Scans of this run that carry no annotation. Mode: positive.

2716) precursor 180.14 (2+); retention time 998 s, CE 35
| m/z | rel. int. |
|---|---|
| 286.25 | 100 |
| 216.21 | 70 |
| 59.08 | 57 |
| 301.31 | 53 |
| 287.28 | 52 |
| 300.24 | 48 |
| 58.04 | 43 |
| 60.08 | 25 |
| 217.17 | 23 |
| 302.27 | 15 |

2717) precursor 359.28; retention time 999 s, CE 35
| m/z | rel. int. |
|---|---|
| 302.28 | 100 |
| 301.35 | 64 |
| 245.22 | 29 |
| 246.22 | 25 |
| 274.26 | 11 |
| 244.22 | 9 |
| 273.35 | 7 |
| 300.23 | 6 |

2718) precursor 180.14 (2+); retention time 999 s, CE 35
| m/z | rel. int. |
|---|---|
| 286.18 | 100 |
| 216.17 | 72 |
| 59.08 | 56 |
| 287.24 | 50 |
| 58.04 | 42 |
| 300.34 | 42 |
| 217.19 | 41 |
| 301.25 | 38 |
| 302.26 | 32 |
| 60.10 | 28 |

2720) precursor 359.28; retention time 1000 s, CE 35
| m/z | rel. int. |
|---|---|
| 300.23 | 100 |
| 301.28 | 53 |
| 244.25 | 43 |
| 245.29 | 17 |
| 272.31 | 12 |
| 273.28 | 6 |

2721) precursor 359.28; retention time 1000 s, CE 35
| m/z | rel. int. |
|---|---|
| 301.25 | 100 |
| 300.42 | 44 |
| 245.24 | 32 |
| 244.23 | 20 |
| 273.26 | 13 |
| 272.29 | 4 |

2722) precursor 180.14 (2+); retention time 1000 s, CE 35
| m/z | rel. int. |
|---|---|
| 286.25 | 100 |
| 216.18 | 72 |
| 59.07 | 61 |
| 58.06 | 46 |
| 287.31 | 45 |
| 301.29 | 45 |
| 300.33 | 42 |
| 217.32 | 25 |
| 60.05 | 21 |
| 302.29 | 19 |

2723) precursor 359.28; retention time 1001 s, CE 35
| m/z | rel. int. |
|---|---|
| 302.25 | 100 |
| 301.14 | 44 |
| 246.26 | 24 |
| 245.22 | 23 |
| 274.30 | 13 |
| 199.09 | 8 |
| 244.21 | 8 |
| 273.26 | 6 |
| 342.93 | 2 |

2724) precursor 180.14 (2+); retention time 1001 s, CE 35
| m/z | rel. int. |
|---|---|
| 286.22 | 100 |
| 59.07 | 71 |
| 216.17 | 67 |
| 287.22 | 61 |
| 301.28 | 59 |
| 58.04 | 55 |
| 300.25 | 46 |
| 217.19 | 43 |
| 302.28 | 35 |
| 60.06 | 29 |

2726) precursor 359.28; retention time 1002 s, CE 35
| m/z | rel. int. |
|---|---|
| 300.29 | 100 |
| 301.37 | 47 |
| 244.23 | 42 |
| 245.30 | 18 |
| 272.27 | 13 |
| 273.32 | 6 |

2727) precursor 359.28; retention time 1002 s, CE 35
| m/z | rel. int. |
|---|---|
| 301.20 | 100 |
| 245.20 | 29 |
| 300.24 | 24 |
| 244.22 | 17 |
| 273.25 | 11 |
| 272.23 | 3 |

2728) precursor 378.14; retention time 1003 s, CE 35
| m/z | rel. int. |
|---|---|
| 360.62 | 100 |
| 199.19 | 80 |
| 368.93 | 39 |
| 180.10 | 15 |
| 359.39 | 7 |
| 343.00 | 5 |
| 215.92 | 4 |
| 306.91 | 4 |
| 336.91 | 2 |
| 309.98 | 2 |

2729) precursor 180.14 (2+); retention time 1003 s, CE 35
| m/z | rel. int. |
|---|---|
| 286.22 | 100 |
| 216.15 | 79 |
| 301.20 | 57 |
| 59.05 | 55 |
| 287.26 | 49 |
| 58.08 | 47 |
| 300.26 | 44 |
| 217.14 | 26 |
| 302.31 | 23 |
| 60.08 | 21 |

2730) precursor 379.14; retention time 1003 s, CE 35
| m/z | rel. int. |
|---|---|
| 361.65 | 100 |
| 199.07 | 54 |
| 200.08 | 33 |
| 369.62 | 18 |
| 360.79 | 11 |
| 370.43 | 9 |
| 180.00 | 9 |
| 181.03 | 9 |
| 344.13 | 5 |
| 333.09 | 4 |

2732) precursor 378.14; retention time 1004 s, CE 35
| m/z | rel. int. |
|---|---|
| 360.67 | 100 |
| 199.07 | 75 |
| 180.12 | 19 |
| 368.90 | 12 |
| 341.97 | 12 |
| 306.06 | 11 |
| 190.12 | 10 |
| 359.90 | 8 |
| 342.96 | 7 |
| 359.21 | 7 |

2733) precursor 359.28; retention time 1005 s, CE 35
| m/z | rel. int. |
|---|---|
| 300.21 | 100 |
| 244.23 | 36 |
| 272.27 | 11 |

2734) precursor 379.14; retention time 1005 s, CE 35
| m/z | rel. int. |
|---|---|
| 361.72 | 100 |
| 199.10 | 52 |
| 200.10 | 32 |
| 360.75 | 21 |
| 335.13 | 17 |
| 333.08 | 12 |
| 308.03 | 11 |
| 181.13 | 10 |
| 369.57 | 9 |
| 344.13 | 8 |

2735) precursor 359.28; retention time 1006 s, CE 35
| m/z | rel. int. |
|---|---|
| 301.29 | 100 |
| 300.46 | 40 |
| 245.26 | 33 |
| 244.17 | 20 |
| 273.27 | 13 |
| 272.17 | 4 |
| 341.88 | 2 |

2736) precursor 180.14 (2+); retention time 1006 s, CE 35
| m/z | rel. int. |
|---|---|
| 286.25 | 100 |
| 216.18 | 76 |
| 59.08 | 58 |
| 301.29 | 50 |
| 287.30 | 49 |
| 300.28 | 48 |
| 58.10 | 44 |
| 60.10 | 35 |
| 217.26 | 23 |
| 302.28 | 20 |

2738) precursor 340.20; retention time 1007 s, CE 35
| m/z | rel. int. |
|---|---|
| 324.78 | 100 |
| 163.01 | 75 |
| 324.07 | 27 |
| 282.32 | 20 |
| 117.07 | 16 |
| 281.35 | 9 |
| 283.30 | 9 |
| 211.26 | 6 |
| 212.20 | 6 |
| 323.25 | 5 |

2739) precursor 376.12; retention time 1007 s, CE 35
| m/z | rel. int. |
|---|---|
| 304.95 | 100 |
| 189.11 | 92 |
| 340.88 | 83 |
| 219.18 | 56 |
| 177.09 | 47 |
| 231.05 | 46 |
| 248.17 | 40 |
| 322.98 | 38 |
| 249.09 | 30 |
| 266.03 | 29 |

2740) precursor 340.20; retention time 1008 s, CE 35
| m/z | rel. int. |
|---|---|
| 325.65 | 100 |
| 162.88 | 36 |
| 163.94 | 33 |
| 283.32 | 15 |
| 324.65 | 13 |
| 284.28 | 9 |
| 117.06 | 8 |
| 118.11 | 8 |
| 282.30 | 6 |
| 212.22 | 3 |

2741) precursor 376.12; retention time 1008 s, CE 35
| m/z | rel. int. |
|---|---|
| 306.08 | 100 |
| 341.88 | 97 |
| 190.11 | 59 |
| 220.20 | 43 |
| 232.12 | 42 |
| 189.10 | 38 |
| 249.13 | 35 |
| 267.08 | 32 |
| 324.14 | 29 |
| 178.20 | 25 |

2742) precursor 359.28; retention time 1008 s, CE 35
| m/z | rel. int. |
|---|---|
| 300.25 | 100 |
| 244.29 | 34 |
| 272.27 | 12 |
| 341.14 | 3 |

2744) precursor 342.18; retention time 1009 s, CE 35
| m/z | rel. int. |
|---|---|
| 324.74 | 100 |
| 163.01 | 67 |
| 117.17 | 14 |
| 323.68 | 13 |
| 282.31 | 9 |
| 281.34 | 5 |
| 283.31 | 5 |
| 211.24 | 4 |
| 212.25 | 2 |

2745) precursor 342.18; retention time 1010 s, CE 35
| m/z | rel. int. |
|---|---|
| 325.58 | 100 |
| 162.95 | 34 |
| 163.97 | 27 |
| 117.16 | 10 |
| 283.34 | 9 |
| 118.14 | 5 |
| 282.34 | 4 |
| 284.41 | 4 |
| 212.27 | 2 |

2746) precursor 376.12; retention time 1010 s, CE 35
| m/z | rel. int. |
|---|---|
| 340.87 | 100 |
| 305.13 | 92 |
| 189.08 | 88 |
| 219.10 | 63 |
| 230.88 | 54 |
| 177.10 | 47 |
| 248.09 | 37 |
| 323.11 | 35 |
| 266.05 | 30 |
| 201.13 | 26 |

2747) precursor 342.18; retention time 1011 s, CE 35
| m/z | rel. int. |
|---|---|
| 326.69 | 100 |
| 164.05 | 30 |
| 162.99 | 22 |
| 325.79 | 20 |
| 164.95 | 19 |
| 284.32 | 8 |
| 117.12 | 6 |
| 283.30 | 5 |
| 118.19 | 5 |
| 119.07 | 3 |

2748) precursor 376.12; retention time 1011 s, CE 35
| m/z | rel. int. |
|---|---|
| 305.97 | 100 |
| 342.14 | 67 |
| 190.11 | 46 |
| 231.99 | 44 |
| 220.08 | 33 |
| 323.97 | 30 |
| 249.96 | 29 |
| 341.53 | 29 |
| 248.97 | 26 |
| 189.04 | 25 |

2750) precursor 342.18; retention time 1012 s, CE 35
| m/z | rel. int. |
|---|---|
| 324.68 | 100 |
| 162.96 | 62 |
| 282.28 | 17 |
| 117.10 | 12 |
| 281.27 | 9 |
| 283.34 | 7 |
| 323.64 | 7 |
| 211.27 | 5 |
| 322.86 | 4 |
| 212.21 | 3 |

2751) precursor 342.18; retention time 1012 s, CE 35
| m/z | rel. int. |
|---|---|
| 325.78 | 100 |
| 162.93 | 44 |
| 164.05 | 32 |
| 325.12 | 28 |
| 283.29 | 15 |
| 284.36 | 12 |
| 117.17 | 10 |
| 282.28 | 7 |
| 118.16 | 6 |
| 324.38 | 5 |

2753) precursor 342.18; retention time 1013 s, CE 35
| m/z | rel. int. |
|---|---|
| 326.84 | 100 |
| 165.07 | 39 |
| 164.02 | 34 |
| 326.07 | 25 |
| 162.91 | 21 |
| 284.32 | 16 |
| 285.43 | 10 |
| 325.42 | 8 |
| 283.43 | 8 |
| 147.11 | 8 |

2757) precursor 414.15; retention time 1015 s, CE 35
| m/z | rel. int. |
|---|---|
| 282.13 | 100 |
| 281.11 | 44 |
| 378.97 | 16 |
| 361.07 | 5 |
| 269.18 | 4 |
| 378.35 | 3 |
| 396.83 | 2 |
| 268.26 | 2 |

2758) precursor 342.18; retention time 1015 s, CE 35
| m/z | rel. int. |
|---|---|
| 324.63 | 100 |
| 163.01 | 76 |
| 283.30 | 51 |
| 282.30 | 45 |
| 212.35 | 18 |
| 211.24 | 17 |
| 117.13 | 13 |
| 323.79 | 12 |
| 281.37 | 10 |
| 213.30 | 9 |

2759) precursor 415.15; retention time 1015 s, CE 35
| m/z | rel. int. |
|---|---|
| 282.10 | 100 |
| 283.17 | 96 |
| 380.07 | 49 |
| 281.09 | 27 |
| 361.94 | 24 |
| 379.17 | 21 |
| 397.24 | 10 |
| 369.08 | 9 |
| 373.95 | 6 |
| 251.11 | 5 |

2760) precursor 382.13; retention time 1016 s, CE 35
| m/z | rel. int. |
|---|---|
| 366.99 | 100 |
| 366.33 | 33 |
| 349.03 | 29 |
| 348.25 | 7 |
| 330.63 | 3 |
| 249.01 | 3 |
| 231.13 | 2 |

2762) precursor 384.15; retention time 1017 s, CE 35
| m/z | rel. int. |
|---|---|
| 366.83 | 100 |
| 348.87 | 21 |
| 330.67 | 2 |
| 367.88 | 2 |

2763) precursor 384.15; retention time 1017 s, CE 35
| m/z | rel. int. |
|---|---|
| 367.89 | 100 |
| 350.02 | 26 |
| 367.22 | 16 |
| 349.28 | 5 |
| 366.47 | 4 |
| 331.71 | 3 |

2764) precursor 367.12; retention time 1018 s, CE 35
| m/z | rel. int. |
|---|---|
| 349.02 | 100 |
| 231.00 | 29 |
| 330.70 | 25 |
| 348.32 | 17 |
| 248.99 | 16 |
| 330.09 | 5 |
| 325.80 | 4 |
| 357.78 | 4 |
| 238.25 | 4 |
| 307.24 | 3 |

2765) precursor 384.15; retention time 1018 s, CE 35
| m/z | rel. int. |
|---|---|
| 368.93 | 100 |
| 368.29 | 41 |
| 350.92 | 30 |
| 350.25 | 8 |
| 371.00 | 7 |
| 377.24 | 5 |
| 367.37 | 5 |
| 353.04 | 3 |
| 354.78 | 3 |
| 376.58 | 2 |

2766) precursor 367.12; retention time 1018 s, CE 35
| m/z | rel. int. |
|---|---|
| 349.89 | 100 |
| 331.73 | 21 |
| 232.13 | 19 |
| 249.95 | 14 |
| 327.12 | 14 |
| 349.06 | 9 |
| 330.98 | 8 |
| 351.06 | 6 |
| 358.99 | 3 |
| 345.17 | 3 |

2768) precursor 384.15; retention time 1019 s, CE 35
| m/z | rel. int. |
|---|---|
| 366.81 | 100 |
| 348.93 | 18 |
| 348.07 | 3 |
| 367.98 | 3 |
| 330.35 | 2 |

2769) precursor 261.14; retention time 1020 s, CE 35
| m/z | rel. int. |
|---|---|
| 132.09 | 100 |
| 86.06 | 31 |
| 244.14 | 30 |
| 243.12 | 7 |
| 198.11 | 5 |

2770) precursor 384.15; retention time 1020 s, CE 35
| m/z | rel. int. |
|---|---|
| 367.75 | 100 |
| 349.96 | 21 |
| 349.20 | 3 |
| 331.90 | 2 |

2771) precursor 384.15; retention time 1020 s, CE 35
| m/z | rel. int. |
|---|---|
| 368.88 | 100 |
| 351.00 | 21 |
| 367.91 | 16 |
| 350.19 | 8 |
| 376.78 | 7 |
| 371.12 | 7 |
| 377.77 | 5 |
| 332.64 | 4 |
| 370.43 | 3 |
| 353.04 | 2 |

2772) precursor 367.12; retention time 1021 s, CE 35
| m/z | rel. int. |
|---|---|
| 348.91 | 100 |
| 330.51 | 22 |
| 348.26 | 16 |
| 230.98 | 15 |
| 248.99 | 10 |
| 357.96 | 7 |
| 238.09 | 6 |
| 326.01 | 4 |
| 321.20 | 4 |
| 248.32 | 4 |

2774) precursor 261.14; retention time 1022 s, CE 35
| m/z | rel. int. |
|---|---|
| 132.11 | 100 |
| 86.09 | 32 |
| 244.23 | 26 |
| 133.21 | 23 |
| 245.17 | 16 |
| 87.12 | 7 |
| 243.17 | 5 |
| 198.11 | 5 |
| 199.13 | 4 |

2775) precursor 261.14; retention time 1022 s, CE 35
| m/z | rel. int. |
|---|---|
| 133.15 | 100 |
| 132.17 | 82 |
| 246.23 | 78 |
| 134.09 | 67 |
| 87.11 | 34 |
| 86.11 | 28 |
| 245.11 | 22 |
| 88.08 | 14 |
| 200.13 | 9 |
| 199.19 | 4 |

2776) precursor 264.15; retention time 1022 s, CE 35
| m/z | rel. int. |
|---|---|
| 134.11 | 100 |
| 247.19 | 93 |
| 133.16 | 91 |
| 135.07 | 59 |
| 132.11 | 52 |
| 87.11 | 34 |
| 88.11 | 34 |
| 246.18 | 26 |
| 86.09 | 17 |
| 201.19 | 10 |

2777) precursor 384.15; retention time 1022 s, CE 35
| m/z | rel. int. |
|---|---|
| 366.97 | 100 |
| 366.24 | 31 |
| 348.91 | 20 |
| 348.28 | 10 |
| 374.75 | 3 |
| 248.58 | 2 |
| 231.10 | 2 |
| 330.83 | 2 |

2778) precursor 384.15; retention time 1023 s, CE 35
| m/z | rel. int. |
|---|---|
| 368.01 | 100 |
| 349.98 | 33 |
| 367.36 | 30 |
| 349.01 | 6 |
| 331.46 | 3 |
| 375.96 | 2 |
| 339.07 | 2 |

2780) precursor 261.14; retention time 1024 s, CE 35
| m/z | rel. int. |
|---|---|
| 132.11 | 100 |
| 86.07 | 33 |
| 244.22 | 27 |
| 133.12 | 26 |
| 245.17 | 15 |
| 87.13 | 8 |
| 198.16 | 6 |
| 243.14 | 5 |
| 199.19 | 3 |

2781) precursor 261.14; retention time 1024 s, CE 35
| m/z | rel. int. |
|---|---|
| 133.10 | 100 |
| 134.12 | 78 |
| 246.15 | 74 |
| 132.09 | 72 |
| 87.08 | 36 |
| 86.11 | 26 |
| 245.08 | 15 |
| 88.10 | 13 |
| 200.19 | 9 |
| 199.17 | 3 |

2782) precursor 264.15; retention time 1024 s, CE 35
| m/z | rel. int. |
|---|---|
| 133.19 | 100 |
| 134.11 | 100 |
| 247.14 | 94 |
| 135.09 | 58 |
| 132.14 | 55 |
| 88.15 | 33 |
| 87.12 | 33 |
| 246.18 | 28 |
| 86.08 | 23 |
| 201.16 | 11 |

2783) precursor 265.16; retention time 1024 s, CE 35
| m/z | rel. int. |
|---|---|
| 248.16 | 100 |
| 134.12 | 98 |
| 135.11 | 89 |
| 136.10 | 60 |
| 133.15 | 59 |
| 247.15 | 34 |
| 88.08 | 34 |
| 89.11 | 27 |
| 132.19 | 21 |
| 87.10 | 21 |

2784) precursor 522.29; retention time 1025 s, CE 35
| m/z | rel. int. |
|---|---|
| 261.26 | 100 |
| 262.27 | 77 |
| 503.87 | 43 |
| 428.00 | 27 |
| 513.23 | 22 |
| 477.23 | 15 |
| 486.14 | 14 |
| 360.13 | 14 |
| 505.29 | 11 |
| 317.26 | 10 |

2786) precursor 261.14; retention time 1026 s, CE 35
| m/z | rel. int. |
|---|---|
| 132.12 | 100 |
| 86.09 | 31 |
| 244.16 | 26 |
| 133.12 | 23 |
| 245.20 | 18 |
| 87.15 | 7 |
| 243.09 | 5 |
| 198.13 | 5 |
| 199.18 | 3 |

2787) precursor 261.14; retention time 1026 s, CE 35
| m/z | rel. int. |
|---|---|
| 133.18 | 100 |
| 132.15 | 75 |
| 246.15 | 70 |
| 134.09 | 60 |
| 87.08 | 29 |
| 86.15 | 26 |
| 245.10 | 20 |
| 88.14 | 14 |
| 200.24 | 10 |
| 199.17 | 3 |

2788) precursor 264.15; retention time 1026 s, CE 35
| m/z | rel. int. |
|---|---|
| 134.15 | 100 |
| 133.18 | 98 |
| 247.18 | 82 |
| 135.08 | 66 |
| 132.09 | 51 |
| 87.12 | 32 |
| 88.11 | 31 |
| 246.33 | 29 |
| 86.10 | 19 |
| 201.21 | 12 |

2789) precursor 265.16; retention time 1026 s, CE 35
| m/z | rel. int. |
|---|---|
| 248.13 | 100 |
| 134.12 | 99 |
| 135.13 | 93 |
| 133.15 | 60 |
| 136.12 | 47 |
| 247.13 | 38 |
| 89.17 | 28 |
| 88.21 | 27 |
| 132.18 | 24 |
| 87.13 | 19 |

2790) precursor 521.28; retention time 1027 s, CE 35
| m/z | rel. int. |
|---|---|
| 504.04 | 100 |
| 359.16 | 86 |
| 262.15 | 73 |
| 428.21 | 67 |
| 360.21 | 54 |
| 512.74 | 34 |
| 358.19 | 32 |
| 477.13 | 32 |
| 504.79 | 29 |
| 261.15 | 29 |

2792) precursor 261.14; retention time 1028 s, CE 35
| m/z | rel. int. |
|---|---|
| 132.12 | 100 |
| 86.08 | 35 |
| 244.21 | 29 |
| 133.10 | 26 |
| 245.16 | 17 |
| 87.16 | 8 |
| 243.03 | 6 |
| 198.09 | 5 |
| 199.18 | 3 |

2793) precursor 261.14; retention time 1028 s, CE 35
| m/z | rel. int. |
|---|---|
| 133.18 | 100 |
| 246.17 | 79 |
| 132.10 | 72 |
| 134.13 | 66 |
| 87.13 | 33 |
| 86.11 | 29 |
| 245.04 | 20 |
| 88.21 | 14 |
| 200.20 | 11 |
| 199.12 | 3 |

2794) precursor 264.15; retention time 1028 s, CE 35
| m/z | rel. int. |
|---|---|
| 134.16 | 100 |
| 133.12 | 86 |
| 247.14 | 82 |
| 135.17 | 47 |
| 132.10 | 42 |
| 246.19 | 28 |
| 87.17 | 27 |
| 88.13 | 23 |
| 86.06 | 12 |
| 201.20 | 11 |

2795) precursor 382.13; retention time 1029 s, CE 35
| m/z | rel. int. |
|---|---|
| 367.01 | 100 |
| 366.32 | 31 |
| 348.99 | 28 |
| 348.25 | 6 |
| 330.89 | 4 |
| 248.89 | 2 |

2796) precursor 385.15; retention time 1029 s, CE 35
| m/z | rel. int. |
|---|---|
| 368.06 | 100 |
| 367.37 | 42 |
| 350.12 | 22 |
| 349.40 | 15 |
| 231.95 | 2 |

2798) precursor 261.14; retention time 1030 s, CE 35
| m/z | rel. int. |
|---|---|
| 132.10 | 100 |
| 86.11 | 33 |
| 244.16 | 26 |
| 133.14 | 25 |
| 245.19 | 18 |
| 87.10 | 7 |
| 243.02 | 6 |
| 198.10 | 5 |
| 199.17 | 3 |
| 246.01 | 2 |

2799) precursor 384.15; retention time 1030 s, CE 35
| m/z | rel. int. |
|---|---|
| 366.75 | 100 |
| 348.80 | 26 |
| 347.74 | 3 |

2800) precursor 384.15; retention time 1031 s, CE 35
| m/z | rel. int. |
|---|---|
| 367.89 | 100 |
| 349.89 | 25 |
| 367.19 | 23 |
| 349.24 | 7 |

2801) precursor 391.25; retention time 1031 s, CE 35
| m/z | rel. int. |
|---|---|
| 333.25 | 100 |
| 332.25 | 71 |
| 149.05 | 3 |

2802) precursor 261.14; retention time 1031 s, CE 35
| m/z | rel. int. |
|---|---|
| 133.13 | 100 |
| 134.20 | 75 |
| 132.09 | 72 |
| 246.15 | 72 |
| 87.09 | 35 |
| 245.16 | 30 |
| 86.15 | 20 |
| 88.09 | 15 |
| 200.17 | 9 |
| 199.20 | 5 |

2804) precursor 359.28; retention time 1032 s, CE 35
| m/z | rel. int. |
|---|---|
| 114.11 | 100 |
| 314.30 | 36 |
| 244.16 | 20 |
| 315.30 | 16 |
| 115.21 | 13 |
| 300.28 | 11 |
| 301.29 | 8 |
| 286.16 | 7 |
| 245.23 | 5 |
| 340.08 | 3 |

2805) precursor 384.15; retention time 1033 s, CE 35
| m/z | rel. int. |
|---|---|
| 366.99 | 100 |
| 348.95 | 26 |
| 366.29 | 18 |
| 348.03 | 3 |
| 365.47 | 2 |
| 330.88 | 2 |

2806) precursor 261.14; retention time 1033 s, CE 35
| m/z | rel. int. |
|---|---|
| 132.09 | 100 |
| 244.16 | 32 |
| 86.20 | 30 |
| 243.12 | 10 |
| 198.19 | 6 |
| 245.97 | 2 |

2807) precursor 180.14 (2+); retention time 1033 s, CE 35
| m/z | rel. int. |
|---|---|
| 114.11 | 100 |
| 246.21 | 42 |
| 218.19 | 29 |
| 115.16 | 12 |
| 247.27 | 11 |
| 120.09 | 9 |
| 219.34 | 8 |
| 72.07 | 5 |

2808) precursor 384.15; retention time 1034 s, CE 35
| m/z | rel. int. |
|---|---|
| 367.98 | 100 |
| 349.97 | 28 |
| 367.16 | 15 |
| 349.19 | 5 |

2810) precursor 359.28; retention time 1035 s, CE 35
| m/z | rel. int. |
|---|---|
| 114.13 | 100 |
| 314.25 | 37 |
| 244.23 | 19 |
| 315.34 | 17 |
| 300.25 | 15 |
| 115.14 | 14 |
| 301.35 | 9 |
| 286.22 | 6 |
| 245.32 | 5 |
| 340.08 | 4 |

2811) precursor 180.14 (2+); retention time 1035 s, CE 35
| m/z | rel. int. |
|---|---|
| 114.09 | 100 |
| 246.19 | 45 |
| 218.17 | 30 |
| 115.21 | 11 |
| 247.22 | 11 |
| 120.07 | 8 |
| 219.28 | 7 |
| 72.06 | 6 |

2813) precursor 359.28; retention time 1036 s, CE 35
| m/z | rel. int. |
|---|---|
| 114.14 | 100 |
| 315.28 | 56 |
| 115.20 | 45 |
| 301.31 | 40 |
| 245.26 | 22 |
| 342.88 | 22 |
| 244.27 | 12 |
| 342.05 | 11 |
| 300.35 | 10 |
| 287.35 | 10 |

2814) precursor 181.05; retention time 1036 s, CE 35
| m/z | rel. int. |
|---|---|
| 163.10 | 100 |
| 114.15 | 19 |
| 115.16 | 10 |
| 140.06 | 5 |

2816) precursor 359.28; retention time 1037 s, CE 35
| m/z | rel. int. |
|---|---|
| 114.15 | 100 |
| 300.29 | 40 |
| 314.30 | 38 |
| 244.30 | 27 |
| 301.29 | 21 |
| 315.18 | 14 |
| 115.20 | 10 |
| 245.28 | 9 |
| 340.21 | 8 |
| 341.12 | 8 |

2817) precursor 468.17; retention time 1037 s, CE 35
| m/z | rel. int. |
|---|---|
| 220.14 | 100 |
| 221.19 | 65 |
| 451.17 | 8 |
| 202.15 | 7 |
| 450.54 | 6 |
| 203.19 | 5 |
| 184.19 | 3 |
| 185.18 | 2 |

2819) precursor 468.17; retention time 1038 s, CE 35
| m/z | rel. int. |
|---|---|
| 220.11 | 100 |
| 202.12 | 8 |
| 450.04 | 6 |
| 184.20 | 4 |

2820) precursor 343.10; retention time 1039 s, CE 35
| m/z | rel. int. |
|---|---|
| 181.03 | 100 |
| 182.14 | 49 |
| 163.12 | 40 |
| 326.11 | 23 |
| 284.36 | 15 |
| 164.21 | 14 |
| 327.08 | 8 |
| 285.39 | 6 |
| 213.12 | 5 |
| 283.30 | 5 |

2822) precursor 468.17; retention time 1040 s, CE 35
| m/z | rel. int. |
|---|---|
| 220.13 | 100 |
| 221.15 | 31 |
| 202.14 | 7 |
| 222.18 | 4 |
| 184.21 | 3 |
| 451.11 | 3 |
| 449.95 | 3 |
| 203.14 | 2 |

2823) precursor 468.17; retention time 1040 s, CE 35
| m/z | rel. int. |
|---|---|
| 220.15 | 100 |
| 202.17 | 7 |
| 450.07 | 6 |
| 184.13 | 3 |

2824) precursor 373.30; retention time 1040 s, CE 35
| m/z | rel. int. |
|---|---|
| 314.26 | 100 |
| 244.21 | 57 |
| 286.29 | 10 |

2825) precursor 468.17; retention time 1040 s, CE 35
| m/z | rel. int. |
|---|---|
| 221.13 | 100 |
| 220.18 | 86 |
| 222.13 | 47 |
| 452.07 | 12 |
| 203.13 | 7 |
| 202.17 | 7 |
| 451.03 | 4 |
| 185.11 | 3 |
| 204.24 | 3 |
| 184.16 | 3 |

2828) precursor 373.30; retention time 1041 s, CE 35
| m/z | rel. int. |
|---|---|
| 314.32 | 100 |
| 244.25 | 68 |
| 315.25 | 55 |
| 245.21 | 25 |
| 286.25 | 12 |
| 287.39 | 7 |

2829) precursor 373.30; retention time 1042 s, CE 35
| m/z | rel. int. |
|---|---|
| 315.28 | 100 |
| 314.26 | 49 |
| 244.21 | 42 |
| 245.22 | 40 |
| 287.37 | 9 |
| 286.44 | 7 |

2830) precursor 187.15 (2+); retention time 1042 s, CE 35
| m/z | rel. int. |
|---|---|
| 286.25 | 100 |
| 287.27 | 65 |
| 314.29 | 34 |
| 59.08 | 31 |
| 315.34 | 30 |
| 58.08 | 29 |
| 60.06 | 22 |
| 288.29 | 20 |
| 216.15 | 17 |
| 316.27 | 16 |

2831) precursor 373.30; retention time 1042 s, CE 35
| m/z | rel. int. |
|---|---|
| 315.31 | 100 |
| 316.28 | 93 |
| 245.24 | 62 |
| 246.23 | 31 |
| 244.25 | 26 |
| 314.26 | 17 |
| 288.32 | 11 |
| 287.35 | 10 |
| 286.32 | 2 |

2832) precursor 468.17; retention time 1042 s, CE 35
| m/z | rel. int. |
|---|---|
| 220.15 | 100 |
| 221.12 | 59 |
| 451.13 | 10 |
| 202.14 | 7 |
| 203.13 | 5 |
| 184.11 | 3 |
| 450.25 | 3 |

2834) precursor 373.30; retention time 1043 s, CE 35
| m/z | rel. int. |
|---|---|
| 314.31 | 100 |
| 244.28 | 66 |
| 315.31 | 53 |
| 245.24 | 21 |
| 286.27 | 11 |
| 287.31 | 6 |

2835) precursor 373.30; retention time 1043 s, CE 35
| m/z | rel. int. |
|---|---|
| 315.30 | 100 |
| 245.26 | 41 |
| 314.29 | 39 |
| 244.34 | 37 |
| 287.38 | 11 |
| 286.28 | 4 |

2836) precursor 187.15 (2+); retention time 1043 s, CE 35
| m/z | rel. int. |
|---|---|
| 286.24 | 100 |
| 287.24 | 66 |
| 314.34 | 42 |
| 59.06 | 31 |
| 288.31 | 30 |
| 315.28 | 30 |
| 58.08 | 28 |
| 60.07 | 24 |
| 316.28 | 21 |
| 157.85 | 18 |

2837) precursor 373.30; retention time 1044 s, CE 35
| m/z | rel. int. |
|---|---|
| 316.24 | 100 |
| 315.34 | 91 |
| 245.23 | 61 |
| 246.24 | 33 |
| 244.27 | 28 |
| 314.46 | 26 |
| 287.38 | 11 |
| 288.41 | 9 |
| 286.30 | 3 |

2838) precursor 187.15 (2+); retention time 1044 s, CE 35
| m/z | rel. int. |
|---|---|
| 287.25 | 100 |
| 288.22 | 60 |
| 315.31 | 51 |
| 316.29 | 35 |
| 59.08 | 33 |
| 60.04 | 27 |
| 58.07 | 26 |
| 286.26 | 25 |
| 289.39 | 17 |
| 317.24 | 15 |

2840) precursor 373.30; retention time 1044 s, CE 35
| m/z | rel. int. |
|---|---|
| 314.29 | 100 |
| 244.28 | 66 |
| 315.27 | 54 |
| 245.28 | 23 |
| 286.29 | 11 |
| 287.31 | 6 |

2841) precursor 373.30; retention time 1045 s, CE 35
| m/z | rel. int. |
|---|---|
| 315.33 | 100 |
| 245.26 | 41 |
| 244.25 | 30 |
| 314.25 | 26 |
| 287.34 | 8 |
| 286.34 | 4 |

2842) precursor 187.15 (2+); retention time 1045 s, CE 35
| m/z | rel. int. |
|---|---|
| 286.25 | 100 |
| 287.24 | 64 |
| 314.27 | 39 |
| 59.01 | 29 |
| 58.10 | 27 |
| 60.14 | 27 |
| 315.32 | 23 |
| 288.25 | 21 |
| 316.29 | 17 |
| 216.19 | 11 |

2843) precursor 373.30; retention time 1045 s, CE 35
| m/z | rel. int. |
|---|---|
| 316.30 | 100 |
| 315.34 | 73 |
| 245.31 | 57 |
| 246.32 | 29 |
| 244.23 | 23 |
| 314.40 | 15 |
| 288.32 | 10 |
| 287.28 | 9 |

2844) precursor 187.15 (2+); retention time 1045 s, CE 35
| m/z | rel. int. |
|---|---|
| 287.28 | 100 |
| 288.30 | 43 |
| 315.32 | 36 |
| 59.06 | 29 |
| 60.10 | 28 |
| 286.19 | 22 |
| 58.04 | 22 |
| 316.29 | 21 |
| 289.35 | 17 |
| 317.43 | 13 |

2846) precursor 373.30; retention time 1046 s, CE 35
| m/z | rel. int. |
|---|---|
| 314.28 | 100 |
| 244.23 | 64 |
| 315.39 | 50 |
| 245.20 | 24 |
| 286.27 | 11 |
| 287.34 | 6 |

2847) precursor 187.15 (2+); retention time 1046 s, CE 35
| m/z | rel. int. |
|---|---|
| 286.22 | 100 |
| 287.25 | 61 |
| 314.28 | 41 |
| 315.30 | 31 |
| 59.03 | 30 |
| 288.33 | 26 |
| 58.07 | 25 |
| 60.11 | 22 |
| 316.28 | 16 |
| 216.18 | 13 |

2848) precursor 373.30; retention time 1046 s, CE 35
| m/z | rel. int. |
|---|---|
| 315.27 | 100 |
| 245.24 | 44 |
| 314.26 | 34 |
| 244.24 | 32 |
| 287.35 | 10 |
| 286.25 | 4 |

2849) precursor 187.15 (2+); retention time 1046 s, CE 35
| m/z | rel. int. |
|---|---|
| 287.22 | 100 |
| 288.26 | 51 |
| 315.28 | 39 |
| 316.23 | 30 |
| 59.06 | 29 |
| 286.24 | 26 |
| 60.05 | 22 |
| 58.04 | 19 |
| 158.25 | 18 |
| 317.30 | 16 |

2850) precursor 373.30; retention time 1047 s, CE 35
| m/z | rel. int. |
|---|---|
| 316.24 | 100 |
| 315.33 | 80 |
| 245.23 | 53 |
| 246.22 | 32 |
| 244.40 | 30 |
| 314.46 | 19 |
| 287.37 | 10 |
| 288.28 | 10 |

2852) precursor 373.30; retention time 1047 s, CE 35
| m/z | rel. int. |
|---|---|
| 314.30 | 100 |
| 244.23 | 66 |
| 315.29 | 54 |
| 245.22 | 24 |
| 286.34 | 11 |
| 287.27 | 7 |

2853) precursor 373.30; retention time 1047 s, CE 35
| m/z | rel. int. |
|---|---|
| 315.29 | 100 |
| 314.29 | 46 |
| 245.25 | 44 |
| 244.25 | 39 |
| 287.27 | 10 |
| 286.27 | 5 |

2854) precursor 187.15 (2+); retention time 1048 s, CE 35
| m/z | rel. int. |
|---|---|
| 286.22 | 100 |
| 287.26 | 63 |
| 314.33 | 39 |
| 59.05 | 34 |
| 315.30 | 30 |
| 58.05 | 28 |
| 60.09 | 21 |
| 288.28 | 21 |
| 157.88 | 19 |
| 316.25 | 16 |

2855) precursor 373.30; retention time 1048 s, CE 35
| m/z | rel. int. |
|---|---|
| 316.27 | 100 |
| 315.30 | 79 |
| 245.20 | 54 |
| 246.25 | 30 |
| 244.25 | 24 |
| 314.48 | 19 |
| 287.39 | 11 |
| 288.33 | 9 |

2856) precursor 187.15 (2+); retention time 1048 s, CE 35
| m/z | rel. int. |
|---|---|
| 287.27 | 100 |
| 288.22 | 52 |
| 315.33 | 39 |
| 59.06 | 31 |
| 316.25 | 29 |
| 286.24 | 26 |
| 60.04 | 26 |
| 58.05 | 24 |
| 289.35 | 21 |
| 158.28 | 19 |

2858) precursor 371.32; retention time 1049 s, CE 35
| m/z | rel. int. |
|---|---|
| 314.30 | 100 |
| 244.24 | 67 |
| 315.26 | 56 |
| 245.32 | 22 |
| 286.30 | 11 |
| 287.28 | 6 |

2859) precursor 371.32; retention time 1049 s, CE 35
| m/z | rel. int. |
|---|---|
| 315.27 | 100 |
| 314.33 | 48 |
| 245.24 | 41 |
| 244.25 | 40 |
| 287.37 | 10 |
| 286.35 | 5 |

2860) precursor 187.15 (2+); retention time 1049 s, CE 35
| m/z | rel. int. |
|---|---|
| 286.21 | 100 |
| 287.23 | 61 |
| 314.30 | 36 |
| 59.04 | 29 |
| 315.32 | 29 |
| 58.01 | 24 |
| 60.07 | 24 |
| 316.28 | 20 |
| 216.26 | 19 |
| 288.28 | 17 |

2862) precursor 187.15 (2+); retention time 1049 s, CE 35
| m/z | rel. int. |
|---|---|
| 287.29 | 100 |
| 288.22 | 56 |
| 315.33 | 46 |
| 59.06 | 35 |
| 286.24 | 30 |
| 316.25 | 30 |
| 60.03 | 25 |
| 58.11 | 24 |
| 289.24 | 19 |
| 158.31 | 17 |

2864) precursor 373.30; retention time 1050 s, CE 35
| m/z | rel. int. |
|---|---|
| 314.25 | 100 |
| 244.22 | 67 |
| 315.27 | 56 |
| 245.26 | 25 |
| 286.22 | 11 |
| 287.38 | 5 |

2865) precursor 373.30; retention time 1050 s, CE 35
| m/z | rel. int. |
|---|---|
| 315.30 | 100 |
| 314.27 | 55 |
| 244.24 | 42 |
| 245.26 | 41 |
| 287.26 | 10 |
| 286.31 | 5 |

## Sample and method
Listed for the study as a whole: Physcomitrium patens, blank sample
Mass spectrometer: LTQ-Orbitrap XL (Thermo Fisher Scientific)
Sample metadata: organism: Physcomitrium patens; treatment: 14C treatment; strain: Gransden
Title: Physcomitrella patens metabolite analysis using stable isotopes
